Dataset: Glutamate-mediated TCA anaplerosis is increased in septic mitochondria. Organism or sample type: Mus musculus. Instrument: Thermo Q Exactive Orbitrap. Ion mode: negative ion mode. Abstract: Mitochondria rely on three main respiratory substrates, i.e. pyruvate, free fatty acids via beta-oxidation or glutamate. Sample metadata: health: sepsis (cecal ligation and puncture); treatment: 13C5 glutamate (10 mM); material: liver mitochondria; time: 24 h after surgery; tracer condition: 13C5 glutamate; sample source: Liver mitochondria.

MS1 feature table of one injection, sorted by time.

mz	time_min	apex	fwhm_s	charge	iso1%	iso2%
124.041	24.96	6.8e5	3	-	-	-
155.033	24.97	7.1e5	10	1	7	-
226.152	24.97	5.7e5	5	-	-	-
472.156	24.97	5.7e5	14	-	-	-
381.241	24.97	2.5e5	6	-	-	-
437.304	24.98	1.4e6	7	1	28	-
274.105	24.98	2.8e5	14	-	-	-
152.072	24.99	4.5e5	4	-	-	-
227.143	24.99	3.8e5	3	-	-	-
240.161	25.00	4.0e6	5	-	-	-
376.137	25.00	2.7e5	13	-	-	-
296.188	25.00	2.6e5	9	-	-	-
139.077	25.00	1.6e6	5	-	-	-
124.041	25.00	9.9e5	3	-	-	-
269.089	25.00	9.8e5	13	-	-	-
209.068	25.00	8.6e5	12	1	23	-
258.172	25.00	3.4e5	6	1	24	-
246.127	25.01	3.7e5	10	-	-	-
87.045	25.02	5.3e6	3	-	-	-
292.154	25.02	1.3e6	10	1	17	-
211.148	25.02	1.2e6	6	-	-	-
241.165	25.02	5.5e5	10	-	-	-
166.088	25.02	2.2e5	11	-	-	-
199.135	25.03	1.7e6	6	-	-	-
200.130	25.03	6.3e5	8	-	-	-
244.156	25.03	5.7e5	8	1	16	-
154.088	25.03	4.8e5	12	-	-	-
210.162	25.03	2.5e5	7	-	-	-
211.160	25.03	2.2e5	7	-	-	-
211.148	25.05	9.0e5	5	-	-	-
110.976	25.07	3.1e6	177	-	-	-
96.960	25.07	1.1e6	4	-	-	-
199.135	25.08	1.4e6	6	1	13	-
366.264	25.09	3.5e5	22	-	-	-
124.041	25.10	5.5e5	3	-	-	-
139.077	25.11	2.0e6	33	-	-	-
210.157	25.11	1.3e6	11	-	-	-
282.172	25.12	7.1e5	14	-	-	-
347.235	25.19	1.2e6	8	1	26	-
210.146	25.19	4.1e5	19	-	-	-
574.388	25.19	2.3e5	4	1	31	-
236.097	25.21	4.9e6	6	1	10	5
312.183	25.22	4.3e5	8	-	-	-
142.124	25.28	9.4e5	9	1	9	-
200.166	25.29	7.4e5	9	1	12	-
87.045	25.30	4.8e6	5	-	-	-
241.107	25.30	2.4e6	182	-	-	-
353.282	25.30	9.3e5	9	1	23	-
400.328	25.30	2.9e5	31	1	17	-
210.156	25.35	3.5e5	22	-	-	-
210.146	25.35	3.5e5	9	-	-	-
227.130	25.36	4.7e5	8	1	13	-
324.180	25.36	3.9e5	8	1	21	-
264.159	25.36	3.1e5	7	1	15	-
283.240	25.38	2.6e5	10	-	-	-
343.261	25.39	5.9e5	9	1	23	-
361.203	25.39	5.7e5	6	1	25	-
237.162	25.40	2.6e5	10	-	-	-
311.149	25.40	2.5e5	8	-	-	-
229.145	25.41	2.9e6	7	1	13	-
296.188	25.41	3.8e5	25	-	-	-
134.007	25.43	3.9e6	2	-	-	-
325.176	25.43	2.1e5	6	-	-	-
387.028	25.44	7.2e5	175	-	-	-
323.110	25.44	4.4e5	150	1	17	-
227.091	25.44	3.2e5	181	-	-	-
311.199	25.45	4.1e6	8	1	18	-
223.021	25.45	2.5e6	215	-	-	-
243.172	25.45	2.4e6	8	1	12	-
305.024	25.45	1.5e6	185	-	-	-
96.960	25.45	1.1e6	188	-	-	-
138.093	25.45	3.1e5	8	-	-	-
134.007	25.46	5.0e6	5	1	9	5
298.203	25.46	3.0e6	8	1	18	-
165.980	25.46	1.0e6	7	1	8	9
150.002	25.46	9.5e5	7	1	8	5
94.030	25.46	8.2e5	304	-	-	-
252.017	25.46	6.1e5	6	1	14	11
280.160	25.46	3.6e5	169	-	-	-
373.272	25.46	3.4e5	9	1	23	-
215.130	25.46	3.4e5	33	-	-	-
334.020	25.47	3.0e5	6	1	19	-
242.110	25.47	2.6e5	184	-	-	-
268.193	25.48	6.1e5	8	1	17	-
140.109	25.50	5.7e5	21	-	-	-
293.138	25.51	3.3e5	7	-	-	-
236.097	25.54	2.8e6	7	1	11	4
231.161	25.54	1.3e6	7	1	12	-
210.146	25.54	2.6e5	20	-	-	-
173.119	25.55	9.2e5	9	1	10	-
233.117	25.55	5.5e5	8	1	12	-
280.193	25.56	6.6e5	12	1	18	-
87.045	25.57	5.1e6	8	-	-	-
213.150	25.57	3.3e5	9	-	-	-
309.181	25.57	2.7e5	22	-	-	-
310.165	25.58	3.6e5	8	-	-	-
347.235	25.60	1.9e6	8	1	20	-
158.119	25.61	1.2e6	12	1	9	-
239.141	25.62	6.5e5	7	1	12	-
209.096	25.62	3.6e5	9	-	-	-
241.165	25.62	3.3e5	11	-	-	-
227.177	25.63	3.0e6	21	1	13	-
340.250	25.64	3.0e6	8	1	20	2
209.156	25.67	2.6e5	7	-	-	-
253.146	25.68	5.5e5	6	1	13	-
415.319	25.68	2.6e5	10	1	30	-
256.156	25.68	4.0e5	9	1	19	-
330.230	25.68	3.5e5	9	1	22	-
283.240	25.69	6.2e5	11	1	18	-
305.099	25.69	2.9e5	8	-	-	-
141.093	25.70	3.7e6	9	1	9	-
223.096	25.70	1.3e6	8	1	11	-
87.045	25.71	4.9e6	6	-	-	-
244.156	25.71	3.8e5	7	-	-	-
268.229	25.73	2.4e5	8	-	-	-
405.230	25.74	2.3e5	6	1	26	-
239.177	25.76	2.1e6	8	1	13	-
367.298	25.76	9.1e5	11	1	22	-
183.140	25.76	6.3e5	11	1	11	-
280.160	25.76	4.1e5	28	-	-	-
166.088	25.76	2.8e5	9	-	-	-
193.088	25.76	2.7e5	12	-	-	-
165.129	25.76	2.4e5	11	-	-	-
287.145	25.77	8.5e5	26	1	15	-
299.271	25.77	3.9e5	15	1	20	-
228.161	25.81	3.6e6	8	1	14	-
284.188	25.82	5.3e5	9	1	17	-
310.165	25.82	4.7e5	7	1	13	-
212.166	25.82	4.0e5	15	1	13	-
185.119	25.82	3.5e5	8	-	-	-
131.072	25.82	2.1e5	9	-	-	-
87.045	25.83	5.2e6	8	-	-	-
380.207	25.86	4.4e5	7	1	19	-
277.146	25.88	4.0e5	6	1	17	-
143.108	25.89	4.2e6	8	1	9	-
225.112	25.89	9.0e5	7	1	10	-
307.115	25.89	2.2e5	7	-	-	-
304.066	25.90	4.2e5	6	1	18	-
312.183	25.91	2.9e5	6	-	-	-
193.091	25.92	7.7e5	6	1	9	-
281.225	25.93	3.8e5	9	1	16	-
293.188	25.94	7.5e5	9	1	16	-
252.198	25.94	2.2e5	9	-	-	-
87.045	25.96	5.2e6	2	-	-	-
98.061	25.97	9.2e5	37	-	-	-
185.044	25.97	7.3e5	214	1	8	-
127.002	25.98	1.2e6	210	-	-	-
296.188	25.98	7.1e5	10	-	-	-
305.083	25.98	3.4e5	12	1	25	-
404.257	25.98	2.9e5	9	1	26	-
371.257	25.99	2.3e5	11	-	-	-
322.165	26.03	2.4e6	7	1	18	-
170.119	26.03	1.4e6	9	1	10	-
404.168	26.03	6.3e5	7	1	20	-
287.145	26.03	2.2e5	2	-	-	-
314.198	26.04	5.6e5	8	1	18	-
253.146	26.05	1.2e6	6	1	16	-
188.112	26.05	3.5e5	6	-	-	-
236.079	26.05	2.5e5	6	-	-	-
209.156	26.06	1.4e6	6	1	13	-
257.188	26.07	2.6e5	13	-	-	-
367.334	26.08	2.1e5	11	1	28	-
279.161	26.09	3.0e5	6	1	17	-
427.356	26.09	2.9e5	9	1	35	-
321.129	26.12	1.7e6	12	1	16	6
512.271	26.13	2.5e5	8	1	29	-
327.219	26.15	3.5e5	6	1	16	-
359.256	26.17	2.3e5	13	-	-	-
318.230	26.18	7.6e5	11	1	19	-
342.302	26.18	3.0e5	9	-	-	-
226.182	26.20	3.9e6	11	1	13	-
343.261	26.20	1.6e6	8	1	20	-
286.203	26.20	1.5e6	11	1	16	-
142.021	26.21	9.6e5	221	-	-	-
283.240	26.21	8.8e5	8	1	17	-
296.188	26.21	5.3e5	12	-	-	-
339.230	26.21	4.0e5	6	1	19	-
294.185	26.21	3.8e5	11	-	-	-
298.276	26.21	2.7e5	9	-	-	-
319.217	26.21	2.6e5	9	-	-	-
286.167	26.22	2.4e5	7	-	-	-
187.135	26.23	5.0e5	6	1	12	-
329.234	26.23	3.5e5	7	1	19	-
230.177	26.25	2.9e6	19	1	15	-
208.135	26.25	4.7e5	11	1	14	-
252.074	26.25	4.2e5	7	-	-	-
298.203	26.26	4.4e6	6	1	17	2
145.087	26.26	2.6e6	8	1	8	-
380.207	26.28	7.1e5	6	1	18	-
183.140	26.29	1.2e6	7	1	12	-
213.150	26.29	5.9e5	12	1	14	-
87.045	26.30	4.7e6	4	-	-	-
227.130	26.30	4.0e6	7	1	13	-
102.056	26.30	2.2e5	23	-	-	-
363.230	26.31	2.1e5	7	-	-	-
241.050	26.34	6.5e5	5	1	12	8
315.182	26.34	3.8e5	6	-	-	-
143.108	26.36	3.1e6	8	1	9	-
282.209	26.36	9.3e5	12	1	17	-
225.112	26.37	5.4e5	7	1	13	-
296.188	26.38	3.8e5	4	-	-	-
87.045	26.39	5.0e6	11	-	-	-
251.214	26.42	2.2e5	12	-	-	-
371.257	26.43	5.3e5	8	1	21	-
279.209	26.44	1.4e6	9	1	18	-
223.182	26.44	6.9e5	8	1	15	-
223.135	26.44	3.9e5	8	1	13	-
215.166	26.44	3.8e5	8	-	-	-
192.140	26.44	2.6e5	15	-	-	-
329.250	26.45	5.7e5	46	-	-	-
337.287	26.45	2.7e5	11	-	-	-
445.189	26.46	6.3e5	6	1	26	-
297.048	26.47	4.6e5	8	-	-	-
242.177	26.48	1.6e6	8	1	13	-
186.151	26.48	2.3e5	19	-	-	-
243.172	26.49	2.4e5	15	-	-	-
281.224	26.50	3.4e6	9	1	17	-
252.198	26.51	2.5e5	9	-	-	-
223.029	26.53	3.9e6	8	1	4	10
239.061	26.53	3.0e6	8	1	7	11
224.029	26.53	5.5e5	8	-	-	-
240.060	26.53	4.4e5	8	-	-	-
228.161	26.54	2.4e6	9	1	14	-
296.188	26.54	8.6e5	9	1	20	-
310.204	26.57	5.8e5	7	1	17	-
415.319	26.57	2.8e5	13	1	24	-
334.251	26.58	7.7e5	8	1	22	-
195.140	26.58	3.2e5	19	-	-	-
167.145	26.60	2.6e5	6	-	-	-
342.266	26.64	8.2e5	8	-	-	-
243.161	26.65	2.1e6	6	1	15	-
265.143	26.65	5.2e5	6	1	15	-
383.293	26.65	2.5e5	8	-	-	-
229.145	26.65	2.4e5	23	-	-	-
187.135	26.65	1.2e6	9	1	11	-
270.245	26.65	3.4e5	13	1	26	-
380.207	26.67	2.5e6	6	1	19	-
462.210	26.67	6.7e5	6	1	21	-
314.198	26.67	5.6e5	6	1	18	-
295.204	26.67	5.4e5	10	1	15	-
467.276	26.68	4.1e5	6	1	26	-
155.108	26.73	2.2e5	7	-	-	-
263.013	26.76	6.1e5	180	-	-	-
227.166	26.76	3.0e5	7	-	-	-
207.140	26.77	6.0e5	7	1	18	-
309.219	26.77	5.9e5	9	1	19	-
253.193	26.77	2.3e5	8	-	-	-
87.045	26.78	5.1e6	10	-	-	-
140.109	26.80	3.8e6	8	1	9	-
299.235	26.80	3.7e6	18	1	16	1
211.135	26.80	3.4e6	8	1	13	-
266.214	26.80	3.1e6	9	1	17	-
326.235	26.80	3.0e6	8	1	19	2
167.145	26.80	6.8e5	8	1	14	-
302.190	26.80	3.1e5	9	1	23	37
383.257	26.81	1.1e6	7	1	22	-
280.193	26.81	9.7e5	10	1	16	12
225.162	26.81	6.3e5	8	1	16	-
154.064	26.81	2.5e5	6	-	-	-
547.330	26.82	9.4e5	6	1	42	7
194.156	26.83	2.7e6	9	1	12	-
401.340	26.83	1.1e6	12	1	23	-
381.238	26.83	5.0e5	16	1	20	-
272.188	26.83	4.6e5	7	1	16	-
318.185	26.84	3.7e5	9	1	20	33
303.006	26.84	2.5e5	121	-	-	-
239.068	26.85	1.8e6	6	1	12	-
339.303	26.86	1.9e6	11	1	24	-
181.010	26.86	3.8e5	175	-	-	-
367.262	26.86	3.0e5	6	1	23	-
318.981	26.87	4.0e5	6	-	-	-
406.184	26.87	2.9e5	6	-	-	-
324.180	26.87	2.8e5	6	1	26	-
198.187	26.88	3.8e6	6	1	12	-
142.124	26.88	1.5e6	6	1	7	-
375.280	26.88	3.0e5	12	1	29	27
223.084	26.88	2.4e5	23	-	-	-
296.188	26.89	4.5e5	20	1	23	-
113.022	26.90	8.6e5	182	-	-	-
256.193	26.91	8.7e5	6	1	14	-
353.246	26.91	7.9e5	12	1	23	-
312.183	26.91	3.5e5	25	-	-	-
251.166	26.91	3.5e5	8	1	19	-
375.180	26.92	2.9e6	6	1	21	2
220.148	26.92	2.6e6	6	1	15	-
192.116	26.92	2.8e5	6	-	-	-
457.184	26.93	5.1e5	6	1	22	-
99.007	26.93	2.3e5	152	-	-	-
239.166	26.94	2.1e5	9	-	-	-
87.045	26.95	4.6e6	9	-	-	-
312.292	26.95	1.4e6	8	1	21	-
169.049	26.95	8.0e5	215	-	-	-
191.108	26.95	5.6e5	6	1	12	-
254.177	26.95	3.4e5	13	-	-	-
246.982	26.95	2.8e5	142	-	-	-
310.204	26.95	2.5e5	6	-	-	-
167.108	26.95	2.4e5	10	-	-	-
345.277	26.95	2.3e5	17	-	-	-
353.282	26.95	2.2e5	10	-	-	-
155.108	26.97	3.4e5	9	-	-	-
299.187	26.98	2.4e5	9	-	-	-
329.250	26.99	7.3e5	33	-	-	-
374.246	26.99	6.6e5	7	1	23	-
264.198	26.99	2.4e5	12	-	-	-
127.077	26.99	2.2e5	14	-	-	-
309.172	26.99	6.3e5	6	1	23	-
227.130	26.99	3.2e5	10	-	-	-
395.330	27.00	2.5e5	8	1	26	-
156.103	27.03	5.3e6	13	1	9	-
342.230	27.03	2.9e6	9	1	19	-
266.177	27.04	9.8e5	10	1	15	-
318.185	27.04	3.6e5	9	1	20	-
283.240	27.05	1.1e6	9	1	18	-
343.261	27.06	2.3e6	9	1	20	-
319.217	27.06	3.5e5	9	1	22	43
239.130	27.07	4.2e6	6	1	14	-
195.140	27.07	3.2e6	6	1	14	-
321.133	27.07	3.3e5	6	-	-	-
154.064	27.07	2.7e5	6	-	-	-
345.017	27.10	6.0e5	182	-	-	-
328.214	27.10	2.5e5	12	-	-	-
241.145	27.14	3.7e5	7	-	-	-
444.335	27.14	2.4e5	10	1	34	-
223.135	27.14	2.2e5	7	-	-	-
199.146	27.15	3.9e6	8	1	10	-
320.201	27.15	1.8e6	8	1	18	31
269.188	27.15	1.2e6	8	1	15	-
284.224	27.15	7.9e5	9	1	17	-
142.124	27.15	7.2e5	10	1	9	-
183.140	27.15	7.2e5	8	1	13	-
100.077	27.15	5.1e5	9	-	-	-
330.230	27.15	3.6e5	9	1	20	-
181.172	27.15	3.4e5	6	-	-	-
309.181	27.16	9.2e5	6	1	13	-
512.409	27.16	3.3e5	6	1	32	-
568.497	27.16	2.8e5	9	1	35	-
227.177	27.17	8.4e5	7	1	14	-
305.165	27.17	2.1e5	8	-	-	-
399.324	27.18	1.8e6	12	1	24	-
183.187	27.18	1.1e6	6	-	-	-
348.267	27.19	5.0e6	8	1	21	2
339.303	27.19	2.7e6	12	1	23	-
375.280	27.19	3.2e5	11	1	25	33
697.539	27.19	2.3e5	5	1	46	-
216.161	27.21	5.0e5	8	1	15	-
298.165	27.22	7.1e5	6	1	14	-
380.168	27.22	2.5e5	6	-	-	-
299.235	27.23	1.4e6	8	1	16	-
353.246	27.24	1.8e6	6	1	19	-
281.196	27.24	2.8e5	11	-	-	-
87.045	27.25	4.2e6	3	-	-	-
329.250	27.25	7.1e5	43	-	-	-
401.340	27.27	1.3e6	11	1	26	-
276.162	27.27	1.2e6	6	1	18	-
237.151	27.28	1.7e6	8	1	18	-
280.193	27.28	1.6e6	11	-	-	-
194.156	27.29	9.9e5	8	-	-	-
367.262	27.29	3.7e5	6	1	18	-
302.190	27.29	2.8e5	7	-	-	-
87.045	27.30	5.0e6	6	-	-	-
140.109	27.30	2.3e6	8	1	9	-
266.214	27.30	2.0e6	8	1	18	-
326.235	27.30	1.8e6	8	1	19	-
212.166	27.33	5.9e5	18	1	14	-
309.172	27.33	5.1e5	6	1	19	-
157.124	27.34	2.4e6	8	1	10	-
239.127	27.34	3.4e5	7	-	-	-
227.166	27.37	2.5e6	9	1	14	-
281.225	27.37	1.4e6	8	1	17	-
341.246	27.37	5.9e5	8	1	21	-
306.209	27.38	4.6e5	5	1	17	-
256.193	27.39	1.5e6	7	1	15	-
265.230	27.43	4.2e6	10	1	16	1
312.292	27.43	4.9e5	18	1	22	-
396.277	27.43	2.2e5	17	-	-	-
213.150	27.45	5.5e5	6	1	13	-
362.246	27.46	5.3e5	8	1	20	-
87.045	27.47	4.8e6	9	-	-	-
270.209	27.48	3.4e5	6	1	16	-
295.240	27.49	1.2e6	10	1	19	-
499.308	27.50	4.7e5	9	1	31	-
419.293	27.50	4.1e5	8	1	22	-
229.182	27.50	2.2e5	7	-	-	-
87.045	27.52	4.6e6	3	-	-	-
125.098	27.52	1.7e6	17	1	8	-
290.198	27.52	4.2e5	9	1	16	-
275.187	27.53	3.2e6	15	-	-	-
257.177	27.53	6.6e5	6	1	14	-
210.151	27.56	4.6e6	5	-	-	-
87.045	27.56	4.3e6	4	-	-	-
276.191	27.56	4.6e5	13	-	-	-
300.219	27.56	3.4e5	7	-	-	-
205.124	27.58	4.1e5	6	1	16	-
243.161	27.59	1.2e6	7	1	13	-
87.045	27.60	5.0e6	2	-	-	-
321.256	27.61	2.7e5	9	1	21	-
407.282	27.62	3.1e5	12	1	28	-
350.196	27.62	2.4e5	6	-	-	-
268.193	27.63	1.3e6	6	1	15	-
395.330	27.63	6.7e5	8	1	28	-
